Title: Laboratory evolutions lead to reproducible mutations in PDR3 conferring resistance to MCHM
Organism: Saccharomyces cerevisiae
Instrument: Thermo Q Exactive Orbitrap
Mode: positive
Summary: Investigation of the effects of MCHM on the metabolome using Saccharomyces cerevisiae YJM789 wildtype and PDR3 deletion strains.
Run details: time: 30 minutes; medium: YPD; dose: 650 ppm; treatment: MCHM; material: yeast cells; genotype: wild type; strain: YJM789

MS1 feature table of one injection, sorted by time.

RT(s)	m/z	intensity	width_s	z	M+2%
32	244.227	8.7e4	34	-	-
32	556.442	8.4e4	29	-	-
32	394.244	8.1e4	10	-	-
33	139.123	7.0e5	5	-	-
33	173.108	5.6e5	6	-	-
33	175.072	4.8e5	6	-	-
33	219.036	2.2e5	4	-	-
33	181.080	2.1e5	3	-	-
33	138.105	1.4e5	3	-	-
33	367.173	8.2e4	18	-	-
33	129.139	7.8e4	9	-	-
33	355.282	7.7e4	5	-	-
34	178.134	1.4e6	4	1	-
34	189.087	7.8e5	6	-	-
34	293.113	5.9e5	10	1	-
34	195.150	4.8e5	14	-	-
34	211.069	4.7e5	6	-	-
34	237.160	4.3e5	6	-	-
34	460.254	2.1e5	4	-	-
34	86.097	1.8e6	6	1	-
34	140.053	5.4e5	4	-	-
34	231.150	3.6e5	5	-	-
34	144.066	1.4e5	8	-	-
34	161.108	1.2e5	11	-	-
34	198.186	8.9e4	19	-	-
34	120.081	8.8e4	4	-	-
34	183.102	7.5e4	12	-	-
35	122.097	1.1e6	5	-	-
35	215.118	5.9e5	5	-	-
35	159.092	5.2e5	4	-	-
35	208.064	4.7e5	6	-	-
35	360.238	3.1e5	9	-	-
35	211.123	3.0e5	4	-	-
35	173.071	1.9e5	8	-	-
35	136.112	1.7e5	65	-	-
35	246.170	1.4e5	3	-	-
35	374.254	9.5e4	39	-	-
35	207.150	9.5e4	7	-	-
35	247.144	9.1e4	10	-	-
35	289.154	7.3e4	5	-	-
36	125.108	7.5e5	4	-	-
36	243.098	3.8e5	6	-	-
36	230.046	3.4e5	6	-	-
36	166.123	2.4e5	8	-	-
36	205.065	2.4e5	5	-	-
36	221.092	2.0e5	10	-	-
36	152.107	1.9e5	10	-	-
36	314.129	1.8e5	11	-	-
36	164.107	1.4e5	7	-	-
36	257.113	1.3e5	5	-	-
36	155.155	1.1e5	43	-	-
36	249.160	9.3e4	4	-	-
36	113.017	8.4e4	7	-	-
36	139.076	7.6e4	9	-	-
37	187.072	2.1e6	5	1	-
37	223.144	1.3e6	5	1	-
37	201.087	7.7e5	4	-	-
37	300.156	6.2e5	12	-	-
37	417.100	2.7e5	4	-	-
37	169.134	2.2e5	5	-	-
37	146.154	2.1e5	7	-	-
37	322.138	1.8e5	11	-	-
37	61.042	1.0e5	3	-	-
37	228.098	9.6e4	3	-	-
37	241.080	9.2e4	4	-	-
37	312.113	8.4e4	6	-	-
37	174.055	7.1e4	5	-	-
37	244.206	6.7e4	6	-	-
38	217.134	7.2e5	5	-	-
38	147.092	4.6e5	5	-	-
38	231.036	3.5e5	6	-	-
38	141.139	3.1e5	8	-	-
38	201.103	2.9e5	4	-	-
38	198.095	1.1e5	3	-	-
38	109.077	1.5e6	5	1	-
38	181.134	9.9e5	10	-	-
38	169.061	5.0e5	6	-	-
38	121.076	4.4e5	5	-	-
38	145.076	3.1e5	4	-	-
38	253.191	1.9e5	9	-	-
38	204.196	1.8e5	3	-	-
38	188.165	1.3e5	9	-	-
38	306.191	7.4e4	6	-	-
38	74.099	7.0e4	4	-	-
39	165.103	8.1e5	6	-	-
39	98.097	2.4e5	5	-	-
39	233.129	2.3e5	5	-	-
39	130.123	2.3e5	6	-	-
39	120.066	1.7e5	5	-	-
39	244.133	1.4e5	3	-	-
39	243.134	1.2e5	9	-	-
39	234.160	9.6e4	3	-	-
39	215.103	9.6e4	11	-	-
39	189.102	8.1e4	3	-	-
39	117.111	8.0e4	11	-	-
39	310.223	7.8e4	9	-	-
39	466.301	6.4e4	6	-	-
40	145.061	1.3e6	5	-	-
40	193.134	4.9e5	6	-	-
40	186.088	3.7e5	5	-	-
40	150.092	3.4e5	6	-	-
40	163.072	2.4e5	5	-	-
40	111.056	1.4e5	4	-	-
40	259.144	1.4e5	10	-	-
40	222.149	8.1e4	10	-	-
41	153.102	1.9e6	5	1	-
41	217.020	1.0e6	5	-	-
41	173.056	8.4e5	5	-	-
41	111.092	6.2e5	5	-	-
41	162.078	5.4e5	4	-	-
41	203.118	5.3e5	5	-	-
41	211.145	4.7e5	7	-	-
41	194.118	3.9e5	10	-	-
41	155.045	3.6e5	5	-	-
41	142.123	3.1e5	5	-	-
41	286.140	3.0e5	10	-	-
41	235.144	2.6e5	8	-	-
41	202.181	2.1e5	4	-	-
41	273.160	1.6e5	10	-	-
41	245.129	1.5e5	14	-	-
41	191.118	9.7e4	10	-	-
42	239.176	4.0e5	6	-	-
42	227.118	2.0e5	4	-	-
42	301.997	1.9e5	5	-	-
42	59.073	1.2e5	3	-	-
42	384.296	9.1e4	18	-	-
42	219.113	3.1e5	5	-	-
42	155.118	1.9e5	6	-	-
42	230.118	1.5e5	5	-	-
42	278.114	1.3e5	6	-	-
42	231.121	1.2e5	8	-	-
42	169.170	1.1e5	34	-	-
42	139.098	1.1e5	32	-	-
42	422.384	9.9e4	35	-	-
42	391.342	7.7e4	4	-	-
43	130.087	1.2e6	5	-	-
43	89.116	1.1e6	5	-	-
43	85.029	9.1e5	6	-	-
43	71.086	3.2e5	5	-	-
43	129.139	3.0e5	5	-	-
43	406.389	2.4e5	4	-	-
43	136.076	2.4e5	6	-	-
43	229.119	1.9e5	8	-	-
43	145.050	1.8e5	5	-	-
43	354.276	1.7e5	4	-	-
43	184.170	1.5e5	3	-	-
43	443.334	1.4e5	51	-	-
43	389.250	1.4e5	39	-	-
43	355.282	1.1e5	19	-	-
43	496.276	1.0e5	11	-	-
43	313.162	9.4e4	39	-	-
43	287.147	8.4e4	19	-	-
44	195.113	1.4e6	6	1	-
44	226.105	1.2e6	5	-	-
44	58.066	1.1e6	6	-	-
44	138.092	9.4e5	8	-	-
44	205.121	4.7e5	5	-	-
44	59.074	3.7e5	5	-	-
44	190.083	3.3e5	6	-	-
44	147.077	2.1e5	7	-	-
44	212.065	1.9e5	6	-	-
44	51.031	1.9e5	6	-	-
44	200.103	1.8e5	5	-	-
44	219.080	1.6e5	4	-	-
44	176.093	1.4e5	3	-	-
44	177.103	1.4e5	9	-	-
44	156.139	1.2e5	28	-	-
44	230.102	1.1e5	3	-	-
45	104.111	6.8e5	5	-	-
45	104.103	5.4e5	3	-	-
45	305.157	4.1e5	52	-	-
45	138.043	3.7e5	5	-	-
45	429.319	3.6e5	49	-	-
45	104.112	2.6e5	5	-	-
45	181.010	2.3e5	4	-	-
45	106.112	2.2e5	4	-	-
45	208.134	2.1e5	6	-	-
45	175.002	1.7e5	6	-	-
45	178.073	1.7e5	3	-	-
45	189.087	1.5e5	3	-	-
45	271.152	1.3e5	39	-	-
45	104.123	1.2e5	4	-	-
45	373.220	1.0e5	30	-	-
45	289.126	9.9e4	25	-	-
45	375.345	8.2e4	18	-	-
45	586.380	7.7e4	4	-	-
46	183.092	1.8e6	6	1	-
46	341.267	1.7e6	51	1	-
46	385.293	8.6e5	52	-	-
46	97.077	8.1e5	6	-	-
46	104.110	3.6e5	5	-	-
46	413.324	3.5e5	52	-	-
46	101.108	1.8e5	6	-	-
46	200.055	1.7e5	5	-	-
46	122.091	1.6e5	5	-	-
46	315.178	1.4e5	47	-	-
46	473.345	1.4e5	53	-	-
46	397.208	1.3e5	9	-	-
46	427.303	1.2e5	39	-	-
46	330.166	1.5e6	10	1	-
